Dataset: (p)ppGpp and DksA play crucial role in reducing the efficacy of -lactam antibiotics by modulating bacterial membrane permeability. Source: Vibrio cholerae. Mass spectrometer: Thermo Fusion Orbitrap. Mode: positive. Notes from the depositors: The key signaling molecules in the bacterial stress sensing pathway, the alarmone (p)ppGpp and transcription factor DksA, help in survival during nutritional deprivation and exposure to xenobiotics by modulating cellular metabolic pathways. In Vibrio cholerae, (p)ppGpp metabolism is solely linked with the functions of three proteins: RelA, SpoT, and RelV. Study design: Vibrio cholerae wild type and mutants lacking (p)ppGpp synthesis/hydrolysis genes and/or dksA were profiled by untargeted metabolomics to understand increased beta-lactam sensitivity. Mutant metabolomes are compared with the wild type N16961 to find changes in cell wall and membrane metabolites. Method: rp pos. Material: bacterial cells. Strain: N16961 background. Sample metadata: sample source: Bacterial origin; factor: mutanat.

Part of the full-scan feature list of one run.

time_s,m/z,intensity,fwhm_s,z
261,355.1977,2.1e4,7,-
261,635.1249,1.6e4,9,-
261,790.3463,8.2e3,5,-
261,205.0819,7.2e3,35,-
261,632.1406,6.8e3,11,-
261,214.0897,6.6e3,161,-
261,225.1487,3.9e3,28,-
263,186.0762,8.2e3,11,-
263,642.6295,7.2e3,9,-
263,192.1383,6.8e3,20,-
265,673.1631,1.6e4,9,-
265,376.6461,9.4e3,7,-
265,215.1391,9.1e3,12,-
265,116.0165,4.0e3,30,-
265,190.0710,3.9e3,20,-
265,278.1834,3.7e3,21,-
267,162.9914,3.1e4,60,-
267,586.1884,1.7e4,12,2
267,660.6154,1.0e4,11,-
267,253.2164,9.5e3,314,-
267,277.2650,9.0e3,80,-
267,221.0844,3.9e3,23,-
268,374.6303,3.3e4,7,-
268,212.0529,1.3e4,16,-
268,271.0748,1.3e4,7,-
268,137.0593,5.4e3,14,-
270,506.2220,2.9e4,5,-
270,430.0887,5.3e3,16,-
272,100.0758,1.1e4,41,-
272,123.0441,5.5e3,14,-
272,129.0540,4.6e3,14,-
272,203.1278,4.3e3,58,-
274,298.1147,1.5e4,9,-
274,100.1122,6.6e3,103,-
274,85.0286,4.9e3,55,-
274,392.2878,4.6e3,9,-
274,179.1063,4.0e3,23,-
274,197.1169,3.8e3,16,-
274,104.0707,3.3e3,20,-
276,198.9849,2.2e4,115,-
276,404.6824,1.6e4,7,-
276,376.2596,4.9e3,20,-
276,136.0757,4.8e3,64,-
276,137.0296,4.6e3,30,-
276,359.2108,4.2e3,9,-
276,117.0547,3.9e3,14,-
276,196.0029,3.8e3,14,-
277,165.0910,2.2e4,16,-
277,167.1067,1.4e4,78,-
277,221.1900,1.3e4,461,-
277,220.1778,4.9e3,7,-
277,158.1257,4.1e3,20,-
277,203.1431,4.1e3,14,-
279,411.0208,7.1e3,53,-
279,385.6954,5.8e3,7,-
279,213.2213,4.7e3,27,-
279,167.0555,4.1e3,25,-
279,520.1390,4.0e3,19,-
281,129.0546,6.6e3,41,-
281,173.1536,4.6e3,16,-
281,207.2107,4.0e3,21,-
281,113.0190,3.4e3,12,-
283,464.1308,5.8e3,25,-
283,177.0071,4.7e3,14,-
283,203.1067,4.6e3,12,-
283,159.1129,4.0e3,14,-
283,313.1986,3.8e3,12,-
283,83.0493,3.4e3,12,-
284,162.9914,3.3e4,16,-
284,121.0077,2.8e4,303,-
284,183.1015,1.1e4,23,-
284,137.0595,5.5e3,27,-
284,394.3470,4.4e3,21,-
286,548.0904,2.5e4,9,-
286,161.9814,8.4e3,129,-
286,548.5918,7.8e3,14,-
286,317.0294,5.3e3,14,-
286,128.1071,4.4e3,64,-
288,97.0649,1.4e4,461,-
288,679.2206,1.4e4,7,-
288,141.0910,1.3e4,34,-
288,283.1264,1.2e4,12,-
288,194.1468,4.6e3,14,-
288,158.0813,4.1e3,25,-
288,179.1063,4.1e3,27,-
288,141.0659,3.8e3,23,-
288,278.2327,3.4e3,14,-
290,260.1606,1.5e4,7,-
290,563.5550,1.1e4,16,-
290,171.1016,7.7e3,108,-
290,222.1489,7.0e3,16,-
290,400.1465,6.7e3,7,-
291,474.1177,3.1e4,7,-
291,250.1034,3.1e4,21,-
291,215.0662,3.0e4,19,-
291,271.0327,2.4e4,18,-
291,187.0713,1.9e4,19,-
291,165.0910,1.9e4,9,-
291,280.9936,7.8e3,208,-
291,559.0810,6.5e3,14,-
291,128.1152,4.9e3,92,-
291,556.0732,4.2e3,18,-
293,139.0754,2.0e4,275,-
293,253.2527,6.2e3,48,-
293,241.2050,6.0e3,32,-
293,374.1028,5.5e3,19,-
293,430.0887,5.1e3,16,-
293,237.1853,4.3e3,94,-
293,168.0080,4.2e3,23,-
295,217.1046,3.1e4,7,-
295,195.1228,1.7e4,11,-
295,247.1289,1.6e4,7,-
295,115.0389,1.3e4,7,-
295,931.3942,8.7e3,12,-
297,167.0131,3.1e4,261,-
297,497.1161,2.7e4,7,-
297,165.1275,6.5e3,156,-
297,123.0442,4.2e3,9,-
297,164.9788,3.7e3,11,-
297,393.2977,3.4e3,11,-
299,185.1536,2.2e4,504,-
299,449.1217,5.6e3,30,-
299,81.0530,4.8e3,16,-
299,163.0182,4.5e3,18,-
299,334.1887,4.4e3,12,-
299,235.1905,4.1e3,30,-
300,185.0057,5.0e3,30,-
300,196.0030,4.7e3,12,-
300,289.2375,3.6e3,12,-
302,456.0462,1.9e4,7,-
302,332.1817,1.8e4,11,-
302,177.1638,1.2e4,218,-
302,284.9286,4.5e3,39,-
302,222.1125,4.5e3,14,-
302,122.0682,4.0e3,19,-
304,474.1178,2.5e4,11,-
304,165.0910,2.0e4,12,-
304,173.0288,6.5e3,181,-
304,164.9793,4.6e3,21,-
304,152.9693,4.6e3,30,-
304,177.0070,3.9e3,18,-
306,205.0859,1.3e4,319,-
306,185.0421,4.6e3,16,-
306,117.1024,4.1e3,39,-
306,112.0758,4.0e3,14,-
306,98.0602,3.9e3,11,-
307,224.0670,6.8e3,58,-
307,227.1643,4.5e3,23,-
307,173.9849,4.2e3,16,-
309,163.1482,5.5e3,73,-
311,137.0459,1.6e4,7,-
311,147.0139,8.0e3,239,-
311,178.9638,5.8e3,50,-
311,118.0500,5.5e3,48,-
311,315.1556,5.4e3,14,-
311,139.0503,5.3e3,59,-
311,243.2319,5.0e3,53,-
311,172.1414,4.6e3,12,-
311,374.1029,4.6e3,14,-
311,278.2326,3.8e3,25,-
313,148.9758,2.7e4,25,-
313,141.0910,1.4e4,19,-
313,220.1778,5.0e3,11,-
313,387.0963,3.9e3,11,-
315,258.1701,3.1e4,5,-
315,217.1071,8.1e3,48,-
316,752.2252,2.5e4,7,-
316,376.6161,2.4e4,5,-
316,165.0910,1.8e4,12,-
316,810.1331,1.3e4,12,-
316,345.0430,8.6e3,19,-
316,165.1387,6.4e3,209,-
316,115.0390,5.7e3,35,-
316,158.0812,5.2e3,27,-
316,497.0759,4.7e3,7,-
316,376.2598,4.6e3,14,-
316,116.0166,4.0e3,16,-
318,313.2141,6.9e3,190,-
318,175.1329,6.6e3,172,-
318,229.1799,4.7e3,67,-
318,305.2517,4.4e3,16,-
318,100.0839,4.2e3,18,-
318,201.1122,3.7e3,11,-
320,148.9757,2.4e4,9,-
320,169.0472,1.9e4,9,-
320,432.0261,7.2e3,21,-
320,213.1485,7.0e3,99,-
320,405.5704,6.6e3,12,-
322,181.9872,1.4e4,241,-
322,348.1595,6.7e3,172,-
322,213.2214,4.8e3,16,-
322,145.0860,4.4e3,25,-
323,113.0598,1.6e4,473,-
323,333.1853,1.6e4,291,-
323,167.1066,1.3e4,21,-
323,153.0523,1.1e4,11,-
323,241.1799,6.5e3,55,-
323,129.0545,6.3e3,16,-
323,193.1223,5.9e3,14,-
323,195.1227,5.6e3,18,-
